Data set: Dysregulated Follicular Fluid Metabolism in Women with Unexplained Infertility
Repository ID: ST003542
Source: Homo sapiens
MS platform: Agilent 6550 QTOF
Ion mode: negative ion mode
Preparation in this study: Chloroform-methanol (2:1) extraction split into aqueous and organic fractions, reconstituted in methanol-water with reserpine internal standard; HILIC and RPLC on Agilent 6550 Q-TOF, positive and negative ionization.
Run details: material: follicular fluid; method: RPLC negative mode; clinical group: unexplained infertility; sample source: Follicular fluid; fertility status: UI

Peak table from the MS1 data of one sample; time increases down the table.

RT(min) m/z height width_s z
16.72 807.0114 4.6e3 253 -
16.72 889.0143 4.6e3 259 -
16.72 859.0138 4.5e3 253 -
16.72 781.0100 4.5e3 258 -
16.72 785.0113 4.5e3 264 -
16.72 911.0152 4.5e3 253 -
16.72 875.0154 4.4e3 210 -
16.72 869.0123 4.4e3 258 -
16.72 831.0112 4.4e3 253 -
16.72 877.0128 4.3e3 99 -
16.72 817.0124 4.3e3 262 -
16.72 863.0133 4.3e3 259 -
16.72 897.0150 4.3e3 258 -
16.72 903.0153 4.2e3 264 -
16.72 907.0153 4.2e3 262 -
16.72 234.9941 4.2e3 256 -
16.72 881.0140 4.2e3 258 -
16.72 238.9917 4.2e3 130 -
16.72 883.0139 4.2e3 258 -
16.72 951.0112 4.1e3 29 -
16.72 803.0123 4.1e3 295 -
16.72 867.0135 4.1e3 262 -
16.72 921.0154 4.1e3 249 -
16.72 849.0135 4.0e3 283 -
16.72 835.0131 4.0e3 278 -
16.72 152.9935 4.0e3 265 -
16.72 899.0122 3.9e3 23 -
16.72 909.0150 3.9e3 190 -
16.72 144.9886 3.8e3 55 -
16.72 797.6430 3.7e3 125 -
16.72 164.9936 3.7e3 266 -
16.72 856.6505 3.7e3 120 -
16.72 132.9878 3.6e3 274 -
16.72 831.6464 3.4e3 102 -
16.79 176.9943 5.0e3 270 -
16.79 829.6318 4.4e3 149 -
16.79 765.5534 3.8e3 207 -
16.79 207.0008 3.8e3 102 -
16.85 100.9247 4.7e3 16 -
16.85 745.5426 4.5e3 30 -
16.85 203.7949 4.2e3 106 -
16.85 118.9247 3.9e3 16 -
16.91 584.3385 5.1e3 19 -
16.91 142.9227 4.2e3 16 -
16.91 604.3020 4.0e3 16 -
16.91 594.3683 3.8e3 12 -
16.91 640.2812 3.4e3 16 -
16.91 283.2590 3.1e3 16 -
16.91 544.3123 3.1e3 16 -
16.91 620.3207 2.9e3 12 -
16.91 576.2910 2.6e3 16 -
16.91 638.2615 2.5e3 16 -
16.91 102.9536 2.3e3 19 -
16.91 660.2507 2.3e3 16 -
16.91 606.3098 2.1e3 16 -
16.91 640.1962 1.9e3 19 -
16.98 612.3228 4.9e3 16 -
16.98 200.8008 4.8e3 148 -
16.98 189.8652 4.0e3 26 -
16.98 478.2868 3.9e3 23 -
16.98 143.8619 3.9e3 32 -
16.98 269.8334 3.8e3 63 -
16.98 538.3077 3.5e3 20 -
16.98 608.3099 3.5e3 16 -
16.98 636.2524 3.3e3 19 -
16.98 227.8820 3.3e3 24 -
16.98 552.2970 3.1e3 16 -
16.98 265.8470 3.1e3 36 1
16.98 170.8665 3.0e3 25 -
16.98 650.2223 2.6e3 13 -
16.98 183.8756 2.6e3 22 -
16.98 235.8546 2.5e3 25 -
16.98 281.2435 2.5e3 19 -
16.98 452.2711 2.3e3 19 -
16.98 646.2097 2.2e3 16 -
16.98 494.3180 2.2e3 16 -
16.98 502.2666 2.1e3 19 -
16.98 642.1917 2.1e3 16 -
16.98 127.8668 1.8e3 39 -
16.98 209.8293 1.7e3 38 -
16.98 526.3005 1.6e3 16 -
17.06 122.8909 3.8e3 40 -
17.06 224.8445 3.0e3 28 -
17.06 168.8688 2.7e3 24 -
17.06 648.2075 2.2e3 16 -
17.06 103.9170 1.8e3 34 -
17.06 124.8881 1.6e3 17 -
17.06 126.8784 1.2e3 27 -
17.06 136.8593 1.0e3 22 -
17.12 159.8561 2.5e3 36 -
17.12 181.8345 1.9e3 29 -
17.12 165.8360 1.3e3 30 -
17.12 193.0836 1.2e3 13 -
17.12 202.7984 1.0e3 44 -
17.12 301.8206 8.0e2 36 -
17.12 171.0159 7.4e2 50 -
17.18 263.8471 3.6e3 39 -
17.18 125.8699 2.4e3 38 -
17.18 168.8301 8.5e2 41 -
17.18 112.9022 7.0e2 35 -
